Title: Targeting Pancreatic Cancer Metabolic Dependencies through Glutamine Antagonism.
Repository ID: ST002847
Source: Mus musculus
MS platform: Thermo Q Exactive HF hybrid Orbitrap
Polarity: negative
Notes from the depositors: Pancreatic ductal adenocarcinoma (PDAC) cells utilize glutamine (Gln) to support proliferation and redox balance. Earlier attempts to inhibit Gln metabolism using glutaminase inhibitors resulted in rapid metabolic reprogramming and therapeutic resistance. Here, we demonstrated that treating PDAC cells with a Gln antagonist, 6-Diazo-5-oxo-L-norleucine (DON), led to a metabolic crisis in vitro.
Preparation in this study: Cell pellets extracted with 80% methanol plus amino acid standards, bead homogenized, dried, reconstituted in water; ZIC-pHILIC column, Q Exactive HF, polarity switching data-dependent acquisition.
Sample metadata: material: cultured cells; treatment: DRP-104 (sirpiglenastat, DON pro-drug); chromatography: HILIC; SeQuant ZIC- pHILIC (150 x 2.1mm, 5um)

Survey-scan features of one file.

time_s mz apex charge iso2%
137 479.282 8.5e4 - -
137 719.485 6.8e4 1 -
137 449.248 6.1e4 2 -
137 909.546 5.9e4 1 -
137 797.532 5.8e4 1 -
137 793.501 5.3e4 1 -
137 795.516 5.1e4 1 -
137 758.495 4.8e4 1 -
137 791.485 4.0e4 1 -
137 871.531 3.9e4 - -
137 743.484 3.4e4 - -
137 817.500 3.1e4 - -
137 567.354 3.0e4 - -
137 481.298 2.8e4 - -
139 871.566 7.1e4 1 -
139 801.562 5.5e4 1 -
139 865.500 3.9e4 1 -
139 112.985 3.3e4 - -
139 353.342 3.0e4 - -
139 759.519 2.7e4 - -
141 645.600 1.1e5 - -
141 473.281 9.1e4 - -
141 699.494 7.0e4 - -
141 697.288 5.9e4 - -
141 485.068 5.6e4 - -
141 873.547 5.3e4 1 -
141 240.059 4.7e4 - -
141 393.373 4.0e4 - -
141 369.336 3.8e4 - -
141 814.557 3.8e4 1 -
141 562.519 3.4e4 - -
141 166.016 3.3e4 - -
141 847.567 3.3e4 - -
141 167.037 3.2e4 - -
141 355.321 3.2e4 - -
141 77.977 3.0e4 - -
141 901.578 2.8e4 - -
141 701.510 2.8e4 - -
141 713.266 2.7e4 - -
143 333.279 1.6e5 1 -
143 313.078 1.3e5 1 -
143 890.581 1.0e5 1 -
143 335.295 9.0e4 - -
143 508.472 8.6e4 1 -
143 297.279 6.2e4 - -
143 700.526 6.2e4 - -
143 363.326 6.1e4 - -
143 301.504 6.0e4 - -
143 522.488 5.9e4 - -
143 166.039 4.9e4 - -
143 875.561 4.7e4 - -
143 370.278 4.5e4 - -
143 776.541 4.2e4 - -
143 729.243 3.9e4 - -
145 285.221 1.9e5 1 -
145 121.854 1.2e5 - -
145 790.521 7.4e4 - -
145 698.555 5.8e4 - -
145 265.253 5.6e4 - -
145 121.832 5.4e4 - -
145 121.920 4.7e4 - -
145 77.999 4.6e4 - -
145 224.027 3.5e4 - -
145 480.286 3.0e4 - -
145 143.034 2.9e4 - -
145 845.571 2.9e4 - -
147 121.899 1.6e5 - -
147 417.357 1.6e5 1 -
147 78.013 1.5e5 - -
147 77.989 1.2e5 - -
147 750.543 1.0e5 - -
147 807.592 1.0e5 - -
147 78.001 7.8e4 - -
147 293.179 6.7e4 - -
147 833.608 6.6e4 - -
147 78.023 6.3e4 - -
147 766.518 5.8e4 - -
147 91.038 5.7e4 - -
147 339.290 5.7e4 - -
147 334.311 5.6e4 - -
147 842.552 5.6e4 - -
147 805.577 4.9e4 - -
147 645.447 4.7e4 - -
147 93.018 4.6e4 - -
147 374.285 4.4e4 - -
147 78.023 3.9e4 - -
147 700.500 3.2e4 - -
147 364.358 2.7e4 - -
149 295.263 1.8e5 1 -
149 287.237 1.2e5 - -
149 355.285 7.8e4 - -
149 308.295 6.5e4 - -
149 538.520 6.4e4 - -
149 381.315 6.3e4 - -
149 309.222 6.1e4 - -
149 77.977 5.8e4 - -
149 109.039 5.6e4 - -
149 319.264 5.3e4 - -
149 91.037 5.2e4 - -
149 616.469 4.3e4 - -
149 714.506 3.9e4 - -
149 341.419 3.5e4 - -
149 77.967 3.3e4 - -
149 738.506 3.3e4 - -
149 336.213 3.0e4 - -
151 121.877 1.9e5 - -
151 763.557 1.5e5 - -
151 618.581 1.3e5 - -
151 291.199 1.2e5 - -
151 239.237 8.9e4 - -
151 724.526 8.6e4 - -
151 330.251 6.5e4 - -
151 749.528 6.5e4 - -
151 78.004 6.2e4 - -
151 419.256 6.0e4 - -
151 716.521 5.8e4 - -
151 77.988 5.4e4 - -
151 254.270 5.0e4 - -
151 767.541 5.0e4 - -
151 121.851 4.6e4 - -
151 267.269 4.5e4 - -
151 828.574 4.4e4 - -
151 352.321 3.4e4 - -
151 390.239 3.0e4 - -
151 121.810 2.9e4 - -
151 78.004 2.7e4 - -
152 78.014 1.5e5 - -
152 249.149 9.5e4 - -
152 764.504 8.1e4 1 -
152 251.201 6.8e4 - -
152 121.833 6.1e4 - -
152 673.479 6.0e4 - -
152 620.597 5.9e4 - -
152 329.046 5.1e4 - -
152 121.860 5.1e4 - -
152 830.589 5.0e4 - -
152 764.523 4.7e4 - -
152 78.018 4.7e4 - -
152 329.269 4.5e4 - -
152 305.344 4.3e4 - -
152 868.567 4.2e4 - -
152 341.194 3.3e4 - -
152 121.869 2.8e4 - -
154 313.274 1.7e5 - -
154 277.184 1.7e5 - -
154 121.855 1.6e5 - -
154 299.258 1.3e5 1 -
154 487.499 1.1e5 - -
154 340.202 9.4e4 - -
154 329.305 8.9e4 - -
154 844.567 7.9e4 - -
154 319.190 7.8e4 - -
154 327.289 7.7e4 - -
154 305.215 7.4e4 - -
154 121.921 6.8e4 - -
154 291.232 6.5e4 - -
154 671.464 5.1e4 1 -
154 539.522 4.5e4 - -
154 255.085 4.2e4 - -
154 599.499 3.8e4 - -
156 121.899 1.9e5 - -
156 78.013 1.8e5 - -
156 301.216 1.4e5 1 -
156 253.143 1.3e5 - -
156 205.159 1.2e5 - -
156 77.979 8.3e4 - -
156 319.226 7.2e4 - -
156 295.227 6.9e4 - -
156 293.248 6.7e4 - -
156 303.135 6.6e4 - -
156 374.111 5.7e4 - -
156 250.144 5.5e4 - -
156 78.010 5.0e4 - -
156 321.219 5.0e4 - -
156 78.018 4.8e4 - -
156 121.887 4.6e4 - -
156 487.328 4.4e4 - -
156 323.258 4.1e4 - -
156 239.201 4.0e4 - -
156 121.873 3.4e4 - -
156 767.522 2.9e4 - -
158 77.991 1.8e5 - -
158 78.002 1.3e5 - -
158 723.514 1.1e5 - -
158 227.138 1.1e5 - -
158 322.165 7.1e4 - -
158 766.538 7.0e4 - -
158 742.537 7.0e4 - -
158 121.922 7.0e4 - -
158 601.324 6.8e4 - -
158 297.046 6.5e4 - -
158 619.584 6.1e4 - -
158 764.561 6.0e4 - -
158 481.256 5.1e4 - -
158 854.589 5.0e4 - -
158 120.995 4.9e4 - -
158 751.546 4.6e4 - -
158 121.895 4.5e4 - -
158 870.582 4.4e4 - -
158 239.066 3.9e4 - -
158 791.524 3.8e4 - -
158 121.910 3.6e4 - -
158 285.243 3.6e4 - -
158 315.188 3.6e4 - -
158 121.910 3.0e4 - -
158 305.150 2.7e4 - -
159 271.227 2.0e5 - -
159 121.876 2.0e5 - -
159 78.012 1.9e5 - -
159 621.302 1.9e5 1 -
159 121.854 1.7e5 - -
159 77.990 1.7e5 - -
159 225.185 1.5e5 - -
159 269.212 1.4e5 - -
159 390.329 1.2e5 - -
159 78.001 1.1e5 - -
159 277.217 8.2e4 - -
159 314.030 7.5e4 - -
159 437.266 7.4e4 - -
159 77.979 7.1e4 - -
159 321.242 6.7e4 - -
159 213.185 6.3e4 - -
159 294.024 6.0e4 - -
159 77.987 5.7e4 - -
159 252.073 5.5e4 - -
159 78.008 5.4e4 - -
159 77.992 5.0e4 - -
159 197.154 4.9e4 - -
159 207.138 4.9e4 - -
159 78.006 4.8e4 - -
159 235.170 4.6e4 - -
159 311.222 3.9e4 - -
159 121.905 3.7e4 - -
159 77.985 3.5e4 - -
159 216.670 2.9e4 - -
162 293.083 1.9e5 - -
162 248.079 1.9e5 2 -
162 584.355 1.8e5 - -
162 121.900 1.6e5 - -
162 209.154 1.0e5 - -
162 583.343 1.0e5 - -
162 279.196 9.2e4 - -
162 239.128 6.3e4 - -
162 583.323 6.1e4 - -
162 121.883 5.6e4 - -
162 78.016 5.6e4 - -
162 204.034 5.4e4 - -
162 77.993 5.2e4 - -
162 307.154 5.1e4 - -
162 297.170 5.0e4 - -
162 305.139 4.9e4 - -
162 329.287 4.9e4 - -
162 373.044 4.8e4 - -
162 225.149 4.7e4 - -
162 487.687 4.5e4 - -
162 195.138 4.3e4 - -
162 238.127 3.8e4 - -
162 257.139 3.7e4 - -
162 263.164 3.5e4 - -
162 240.058 3.5e4 - -
162 121.811 2.9e4 - -
163 220.146 1.9e5 - -
163 619.287 1.4e5 1 -
163 295.154 1.2e5 - -
163 487.510 1.2e5 - -
163 319.154 1.2e5 - -
163 804.573 9.4e4 - -
163 381.953 9.1e4 - -
163 134.893 8.2e4 - -
163 125.898 6.9e4 - -
163 287.258 6.2e4 - -
163 78.007 6.0e4 - -
163 121.881 5.9e4 - -
163 121.888 5.6e4 - -
163 570.376 4.9e4 - -
163 261.645 4.5e4 - -
163 256.200 4.4e4 - -
163 121.893 4.4e4 - -
163 483.272 3.9e4 - -
163 96.976 3.8e4 - -
163 278.147 3.7e4 - -
163 271.191 3.6e4 - -
163 303.139 3.5e4 - -
163 78.019 3.1e4 - -
165 571.287 1.9e5 1 -
165 301.506 1.9e5 - -
165 77.991 1.5e5 - -
165 293.268 1.5e5 - -
165 293.087 1.4e5 - -
165 78.013 1.3e5 - -
165 778.557 1.3e5 1 -
165 299.026 1.1e5 - -
165 185.154 1.1e5 - -
165 78.002 9.9e4 - -
165 494.251 9.8e4 - -
165 227.264 7.6e4 - -
165 481.312 7.4e4 - -
165 623.318 7.2e4 - -
165 77.979 7.0e4 - -
165 321.170 6.9e4 - -
165 383.951 6.9e4 - -
165 227.140 6.6e4 - -
165 496.267 6.2e4 - -
165 325.165 5.8e4 - -
165 215.164 5.6e4 - -
165 121.890 5.5e4 - -
165 244.108 5.4e4 - -
165 243.196 5.1e4 - -
165 78.025 4.9e4 - -
165 510.318 4.6e4 - -
165 315.254 4.4e4 - -
165 78.008 4.3e4 - -
165 387.310 4.2e4 - -
165 361.295 4.0e4 - -
165 220.178 3.7e4 - -
165 325.274 3.5e4 - -
165 257.212 3.3e4 - -
165 205.087 3.3e4 - -
165 802.560 3.1e4 - -
165 93.737 2.7e4 - -
167 435.250 1.8e5 1 -
167 121.856 1.6e5 - -
167 568.360 1.2e5 1 -
167 220.083 1.1e5 - -
167 241.071 7.3e4 - -
167 187.133 7.2e4 - -
167 260.638 6.5e4 - -
167 291.160 6.3e4 - -
167 121.923 5.8e4 - -
167 503.188 5.4e4 - -
167 291.123 5.1e4 - -
167 585.359 4.8e4 - -
167 257.175 4.2e4 - -
167 267.159 4.1e4 - -
167 313.237 3.9e4 - -
167 152.994 3.7e4 - -
167 725.530 3.6e4 - -
167 279.161 3.5e4 - -
167 698.511 3.5e4 - -
167 285.134 3.3e4 - -
167 77.968 3.3e4 - -
167 179.055 3.2e4 - -
167 461.266 2.7e4 - -
168 462.298 1.8e5 1 -
168 215.970 1.1e5 - -
168 78.014 9.1e4 - -
168 225.076 6.4e4 - -
168 121.885 6.1e4 - -
168 121.834 5.5e4 - -
168 381.139 5.3e4 - -
168 166.015 4.7e4 - -
168 282.098 3.3e4 - -
168 101.059 2.9e4 - -
168 269.139 2.7e4 - -
170 409.235 1.6e5 - -
170 500.277 1.4e5 1 -
170 333.197 1.2e5 - -
170 121.857 8.7e4 - -
170 253.145 7.0e4 - -
170 351.217 6.4e4 - -
170 124.039 5.3e4 - -
170 241.144 4.7e4 - -
170 585.339 4.2e4 - -
170 868.569 4.1e4 - -
170 743.541 3.7e4 - -
170 261.049 3.3e4 - -
170 204.946 3.2e4 - -
170 419.352 3.1e4 - -
171 329.190 1.4e5 1 -
171 274.123 1.1e5 - -
171 121.901 1.0e5 - -
171 157.086 7.4e4 - -
171 270.116 6.8e4 - -
171 163.112 6.2e4 - -
171 421.271 5.0e4 - -
171 213.149 4.4e4 - -
171 196.024 3.8e4 - -
171 78.958 3.5e4 - -
171 806.552 3.1e4 - -
171 223.170 2.7e4 - -
172 249.032 8.5e4 - -
172 149.008 7.5e4 - -
172 554.308 7.0e4 - -
172 173.117 4.0e4 - -
172 277.108 3.8e4 - -
172 134.864 3.8e4 - -
174 542.345 1.2e5 1 -
174 395.256 5.4e4 - -
174 538.520 3.6e4 - -
174 379.233 3.3e4 - -
174 165.001 2.8e4 - -
174 450.298 2.8e4 - -
175 381.203 4.7e4 - -
175 450.261 4.6e4 - -
175 91.038 3.3e4 - -
177 452.277 1.2e5 1 -
177 166.040 5.4e4 - -
177 466.329 4.9e4 - -
177 201.113 3.5e4 - -
177 199.133 3.0e4 - -
